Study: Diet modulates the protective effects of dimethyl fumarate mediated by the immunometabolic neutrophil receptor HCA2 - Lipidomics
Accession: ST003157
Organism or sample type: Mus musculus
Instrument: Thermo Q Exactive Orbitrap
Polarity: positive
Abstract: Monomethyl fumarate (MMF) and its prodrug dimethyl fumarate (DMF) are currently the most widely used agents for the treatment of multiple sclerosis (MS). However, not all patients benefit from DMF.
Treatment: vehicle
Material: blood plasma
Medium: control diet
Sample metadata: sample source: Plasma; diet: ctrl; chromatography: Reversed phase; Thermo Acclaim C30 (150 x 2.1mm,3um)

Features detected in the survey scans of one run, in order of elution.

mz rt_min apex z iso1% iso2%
871.8453 19.81 5.4e6 - - -
871.8280 19.81 3.3e6 - - -
913.7781 19.81 2.5e6 - - -
1048.8263 19.81 1.6e6 - - -
892.7916 19.81 1.5e6 1 71 -
675.5322 19.81 1.3e6 - - -
652.5347 19.81 6.9e5 - - -
571.4707 19.86 9.5e6 1 38 -
917.6943 19.86 7.9e6 1 70 -
914.7763 19.86 3.2e6 1 51 -
1105.6855 19.86 2.2e6 - - -
862.7406 19.86 1.9e6 - - -
1027.7722 19.86 1.7e6 - - -
617.5127 19.86 1.2e6 - - -
523.4704 19.86 7.7e5 - - -
938.7934 19.90 9.0e6 - - -
969.7139 19.90 5.6e6 - - -
897.8909 19.90 4.1e6 - - -
780.7076 19.90 2.2e6 - - -
861.7327 19.90 1.5e6 - - -
941.7960 19.90 1.4e6 - - -
988.8090 19.95 5.8e6 1 45 25
1880.4869 19.99 7.0e6 1 131 80
962.7942 19.99 6.3e6 1 51 -
967.7129 19.99 5.0e6 1 60 -
806.7220 19.99 4.8e6 1 59 -
987.8094 19.99 4.5e6 - - -
994.7171 19.99 2.1e6 - - -
1906.5015 19.99 2.0e6 - - -
837.6927 20.04 2.4e6 - - -
984.7978 20.04 2.0e6 - - -
1902.5519 20.04 1.9e6 1 86 -
535.4717 20.04 1.1e6 - - -
561.4869 20.08 1.1e7 1 29 -
587.5027 20.08 7.4e6 1 37 -
1793.4598 20.08 4.2e6 1 83 79
841.7271 20.08 4.2e6 1 66 -
1767.4437 20.08 3.3e6 1 173 -
1788.5062 20.08 3.3e6 1 109 109
1711.4704 20.08 2.1e6 - - -
1742.4423 20.13 4.3e6 1 112 79
1737.4859 20.13 3.9e6 1 111 85
939.7390 20.13 3.7e6 - - -
1075.9150 20.13 3.7e6 1 85 -
867.7452 20.13 2.8e6 - - -
913.7264 20.13 2.6e6 - - -
1049.8989 20.13 2.3e6 - - -
1853.5463 20.17 8.6e6 - - -
964.8068 20.17 6.0e6 - - -
1764.5090 20.17 5.5e6 - - -
1003.7708 20.17 5.4e6 - - -
1883.5021 20.17 4.3e6 - - -
995.7278 20.17 4.0e6 - - -
1879.5615 20.17 3.4e6 - - -
956.7702 20.17 2.4e6 - - -
825.6943 20.22 1.2e7 1 54 -
1699.4743 20.22 5.9e6 - - -
768.7083 20.22 4.3e6 - - -
523.4720 20.26 1.1e7 - - -
1649.4570 20.26 9.8e6 1 107 -
916.7999 20.26 2.7e6 - - -
893.7018 20.31 4.6e6 - - -
899.8815 20.35 1.2e7 - - -
874.8650 20.35 6.6e6 - - -
940.8102 20.35 5.6e6 1 70 -
945.7162 20.35 4.6e6 - - -
919.7116 20.35 3.5e6 1 61 -
872.6571 20.40 1.2e7 - - -
872.8851 20.40 1.2e7 - - -
914.7955 20.40 7.1e6 1 59 -
837.7343 20.40 5.3e6 - - -
922.8822 20.44 1.2e7 - - -
1854.5566 20.46 1.1e7 1 124 99
1880.5713 20.46 3.7e6 1 93 -
894.7029 20.46 3.2e6 - - -
1835.5053 20.50 1.2e7 - - -
808.7387 20.50 8.8e6 - - -
979.7696 20.50 7.3e6 1 78 -
1860.5146 20.50 7.0e6 1 131 -
1722.4684 20.50 5.9e6 - - -
1690.4908 20.50 4.6e6 - - -
839.7106 20.55 7.1e6 - - -
537.4877 20.55 6.5e6 - - -
653.5494 20.55 4.2e6 - - -
597.4873 20.55 3.9e6 - - -
965.8266 20.55 3.8e6 - - -
971.7300 20.55 2.8e6 - - -
1793.5486 20.59 1.0e7 - - -
1077.9297 20.59 9.6e6 1 60 -
1026.8479 20.59 7.7e6 1 76 -
954.8283 20.59 5.6e6 - - -
590.5221 20.59 5.3e6 - - -
981.7867 20.63 8.3e6 - - -
1051.9141 20.63 5.8e6 1 76 -
1684.4556 20.68 9.9e6 1 141 -
677.5502 20.68 2.8e6 - - -
848.6859 20.72 9.0e6 - - -
916.8108 20.77 8.5e6 1 50 -
839.7471 20.77 5.3e6 - - -
905.8213 20.77 4.0e6 - - -
